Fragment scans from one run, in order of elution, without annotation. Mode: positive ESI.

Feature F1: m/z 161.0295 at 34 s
101.9775 10
119.9879 100
130.9974 3
133.0346 2
137.9983 44
140.0027 11
141.0013 6
143.0036 4
149.0081 14
150.0069 7

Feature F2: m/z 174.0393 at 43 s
83.0498 2
115.0757 100
117.9908 2
118.9917 7
128.0193 5
137.0020 4
174.0387 43

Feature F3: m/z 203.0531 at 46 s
80.9485 14
82.0144 14
82.9455 20
84.0813 2
86.0970 7
100.0248 66
116.0712 2
118.0353 11
161.9410 3
179.9502 3
179.9812 63
197.9918 38
203.0527 100

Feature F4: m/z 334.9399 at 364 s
93.0704 2
222.9814 28
243.1382 2
247.1326 3
271.1331 3
275.1281 4
289.1434 5
291.8975 4
303.8977 100
317.1378 8
317.1750 3
334.9399 7

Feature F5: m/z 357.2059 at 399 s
79.0549 83
81.0705 72
86.0970 93
91.0548 90
93.0704 88
95.0496 69
105.0703 100
107.0494 72
107.0857 71
109.0653 73
117.0702 88
119.0856 65
129.0698 71
131.0856 82
133.1012 64
143.0858 82
147.0810 60
161.0963 59
183.1167 63
254.2114 69
339.1995 70
357.2037 70

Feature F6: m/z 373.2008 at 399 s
79.0548 56
81.0705 47
86.0970 100
91.0548 58
93.0705 54
95.0497 45
105.0703 61
107.0494 44
107.0859 41
109.0652 58
117.0699 49
119.0858 58
129.0702 39
131.0857 48
143.0857 46
145.0653 39
145.1013 46
147.0806 56
157.1013 39
161.0959 40
337.1833 61
355.1911 62

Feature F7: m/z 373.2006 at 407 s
79.0549 17
81.0706 21
86.0970 27
91.0547 29
93.0705 26
95.0497 17
95.0860 17
105.0703 24
107.0496 25
107.0859 18
109.0652 28
117.0702 19
119.0857 25
129.0702 19
131.0856 24
135.0806 21
143.0856 20
145.1013 19
147.0806 27
337.1815 27
355.1915 28
373.2014 100

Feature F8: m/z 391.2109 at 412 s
79.0548 5
81.0704 6
91.0548 7
93.0704 7
95.0497 5
105.0704 6
107.0495 5
109.0651 8
117.0702 5
119.0858 5
121.0651 4
131.0856 6
135.0805 5
145.1011 5
147.0807 4
149.0234 81
167.0341 6
181.1224 5
198.1854 11
355.1925 4
373.1997 8
391.2080 100

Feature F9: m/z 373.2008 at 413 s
79.0550 18
81.0705 21
86.0971 20
91.0548 27
93.0704 22
95.0497 18
105.0704 25
107.0495 24
107.0860 21
109.0651 24
117.0702 21
119.0857 16
129.0701 19
131.0857 25
135.0806 21
143.0857 20
145.1012 16
147.0805 17
161.0961 19
337.1817 19
355.1907 30
373.2016 100

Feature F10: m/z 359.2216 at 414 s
79.0549 78
81.0705 68
91.0548 100
93.0704 87
95.0861 57
105.0704 92
107.0860 72
109.0652 53
117.0704 74
119.0859 82
129.0701 68
131.0857 89
133.1014 60
135.0806 54
143.0856 61
145.1014 63
147.0806 54
157.1012 58
169.1013 57
256.2273 51
341.2098 54
359.2219 66

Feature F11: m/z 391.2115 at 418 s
79.0549 7
81.0705 7
91.0547 9
93.0704 8
95.0497 7
105.0703 7
107.0496 5
107.0860 6
109.0651 8
117.0703 5
119.0858 7
121.0650 6
131.0856 7
135.0807 6
145.1013 6
149.0234 80
167.0340 6
181.1221 6
198.1852 5
355.1907 6
373.2014 12
391.2085 100

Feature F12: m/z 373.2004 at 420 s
79.0549 12
81.0705 11
91.0548 13
93.0703 14
95.0498 11
105.0703 14
107.0496 11
107.0858 11
109.0652 14
117.0702 11
119.0859 12
129.0701 13
131.0857 15
133.0648 10
135.0807 10
147.0808 11
157.1015 12
161.0961 12
203.1062 10
337.1802 14
355.1909 20
373.2047 100

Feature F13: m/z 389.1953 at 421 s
79.0549 7
81.0705 7
86.0970 6
91.0548 8
93.0703 7
95.0497 7
105.0703 9
107.0496 8
107.0860 6
109.0653 8
117.0702 7
119.0857 7
131.0857 6
133.0650 6
135.0806 7
143.0854 6
145.1014 6
147.0808 5
161.0960 7
353.1745 8
371.1859 12
389.1970 100

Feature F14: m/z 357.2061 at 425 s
79.0549 73
81.0704 71
91.0547 92
93.0704 83
95.0496 55
95.0860 52
105.0703 96
107.0496 65
107.0860 52
109.0653 55
117.0702 78
119.0858 76
129.0700 68
131.0857 72
133.1014 56
143.0858 62
145.1012 64
147.0805 59
157.1012 52
321.1704 52
339.1966 74
357.2066 100

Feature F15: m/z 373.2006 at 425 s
79.0549 53
86.0970 62
91.0548 64
93.0705 75
95.0497 48
105.0703 83
107.0496 58
107.0859 48
109.0654 69
117.0703 48
119.0859 49
129.0700 60
131.0858 63
133.1012 49
135.0806 52
143.0857 55
147.0806 51
157.1013 56
161.0960 59
203.1066 48
337.1815 51
355.1904 100

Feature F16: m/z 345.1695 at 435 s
93.0703 12
107.0860 13
135.0806 16
149.0600 11
163.0753 14
165.0547 46
173.0960 14
179.0706 16
191.0705 25
199.1119 11
207.0652 30
217.0859 40
225.0746 14
239.1429 18
257.1535 12
267.1385 14
281.1537 37
285.1487 22
299.1643 35
309.1486 48
327.1590 34
345.1681 100

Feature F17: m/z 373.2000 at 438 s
79.0549 9
81.0705 8
91.0548 11
93.0704 12
95.0498 8
105.0703 9
107.0496 9
109.0652 9
117.0703 7
119.0859 7
129.0701 8
131.0857 8
133.1012 7
135.0807 7
143.0856 8
145.0650 6
145.1014 8
147.0804 8
157.1014 7
161.0957 8
355.1901 14
373.2001 100

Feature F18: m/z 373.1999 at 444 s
79.0549 8
91.0548 11
93.0703 9
95.0497 8
105.0703 10
107.0494 8
107.0861 7
109.0652 10
117.0702 9
119.0858 10
121.0650 7
129.0702 8
131.0858 8
135.0806 9
143.0858 9
145.1012 8
147.0804 9
157.1010 7
159.0802 7
337.1800 7
355.1895 16
373.1994 100

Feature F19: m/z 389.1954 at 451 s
79.0549 11
81.0705 11
91.0548 11
93.0704 11
95.0496 10
95.0860 8
105.0702 11
107.0494 13
107.0858 8
109.0651 12
117.0701 9
119.0858 10
129.0701 8
131.0857 9
135.0804 11
143.0853 8
147.0806 9
159.0803 9
161.0960 10
353.1752 12
371.1851 16
389.1936 100

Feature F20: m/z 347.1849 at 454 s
81.0706 14
91.0548 17
93.0704 20
95.0497 13
95.0860 17
105.0704 16
109.1015 13
119.0859 15
121.0650 12
131.0857 14
135.0804 13
145.1013 14
147.0806 17
156.1021 19
157.1011 28
203.1065 21
269.1533 14
283.1686 25
301.1795 17
311.1641 25
329.1737 35
347.1831 100

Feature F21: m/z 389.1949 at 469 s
79.0550 11
81.0705 10
91.0548 12
93.0704 11
95.0496 10
95.0859 8
105.0702 11
107.0495 12
107.0860 7
109.0652 11
117.0701 9
119.0858 9
121.0650 9
129.0702 9
131.0856 12
135.0807 10
143.0859 8
147.0803 10
149.0961 8
353.1746 10
371.1840 16
389.1926 100

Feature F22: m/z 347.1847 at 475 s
105.0703 10
119.0857 11
121.0651 10
135.0805 11
145.1013 10
157.1012 17
183.1168 11
185.0963 10
199.1118 10
203.1069 12
227.1068 16
229.1223 93
245.1169 13
255.1016 18
269.1537 11
273.1121 48
283.1692 17
285.1847 65
301.1797 13
311.1641 20
329.1744 60
347.1837 100

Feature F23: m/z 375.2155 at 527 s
79.0548 10
81.0705 10
91.0547 10
93.0704 11
95.0497 6
95.0860 7
105.0703 10
107.0496 9
109.0651 8
117.0701 8
119.0858 8
121.0652 6
129.0701 7
131.0857 9
133.1012 5
135.0806 5
143.0856 6
147.0805 6
169.1013 6
339.1952 7
357.2050 12
375.2148 100

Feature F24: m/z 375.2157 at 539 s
79.0549 11
81.0705 10
91.0548 11
93.0704 12
95.0497 8
95.0860 8
105.0703 12
107.0495 8
107.0859 7
109.0651 9
117.0702 9
119.0858 9
129.0701 8
131.0857 11
133.1013 8
137.0962 7
143.0856 8
157.1012 7
226.2165 13
339.1950 8
357.2052 9
375.2147 100

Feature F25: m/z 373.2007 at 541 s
79.0549 18
81.0705 15
91.0548 20
93.0704 20
95.0496 13
105.0703 18
107.0495 21
107.0859 12
109.0651 17
117.0702 16
119.0859 14
121.0651 12
129.0700 12
131.0857 18
135.0806 28
145.1014 12
147.0804 13
159.0806 13
163.0755 16
337.1795 11
355.1912 17
373.1990 100

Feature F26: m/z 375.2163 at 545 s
79.0549 20
81.0705 18
91.0548 20
93.0704 21
95.0497 13
95.0860 14
105.0703 19
107.0496 16
107.0859 12
109.0652 12
117.0701 16
119.0859 16
121.0650 11
129.0701 14
131.0857 16
133.1014 10
143.0856 12
145.1014 12
147.0806 11
339.1954 11
357.2060 10
375.2150 100

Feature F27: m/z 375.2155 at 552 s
79.0549 9
81.0705 8
91.0547 10
93.0704 11
95.0497 6
95.0860 7
105.0704 9
107.0495 7
107.0860 6
109.0652 7
117.0702 9
119.0858 10
129.0700 7
131.0857 10
133.0650 6
133.1013 6
143.0856 7
145.1012 7
147.0803 6
339.1957 7
357.2055 7
375.2146 100

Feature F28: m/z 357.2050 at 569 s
79.0549 13
81.0705 9
84.0814 12
91.0547 16
93.0704 11
95.0860 7
105.0703 15
107.0495 11
109.0651 8
117.0702 12
119.0858 9
129.0700 12
131.0856 14
133.0648 8
143.0856 10
145.1013 9
147.0804 7
157.1013 9
159.0804 7
169.1010 8
339.1949 14
357.2041 100

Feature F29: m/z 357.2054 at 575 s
79.0548 15
81.0705 12
84.0814 12
91.0547 18
93.0704 16
95.0497 9
95.0860 9
105.0703 17
107.0495 12
109.0651 10
117.0702 12
119.0858 11
129.0701 14
131.0856 16
133.0649 11
143.0856 12
145.1012 11
147.0806 9
169.1011 9
321.1839 9
339.1959 16
357.2039 100

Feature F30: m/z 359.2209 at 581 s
79.0549 23
81.0705 17
91.0547 25
93.0704 26
95.0860 12
105.0702 21
107.0495 16
107.0859 12
109.0651 12
117.0701 21
119.0858 16
121.1014 13
129.0700 15
131.0856 22
133.0650 11
135.0805 11
143.0856 13
145.1012 12
149.0961 12
159.0805 12
341.2100 17
359.2194 100

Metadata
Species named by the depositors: Lingulodinium
Acquired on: Q Exactive
Method: positive mode
Material: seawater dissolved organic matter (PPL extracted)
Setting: coastal pier, red tide bloom
Study: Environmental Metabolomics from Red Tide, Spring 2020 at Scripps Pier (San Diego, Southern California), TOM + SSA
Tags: DOM, TOM, Environmental Metabolomics, Sea Spray Aerosols, Red Tide, Dinoflagelate
MassIVE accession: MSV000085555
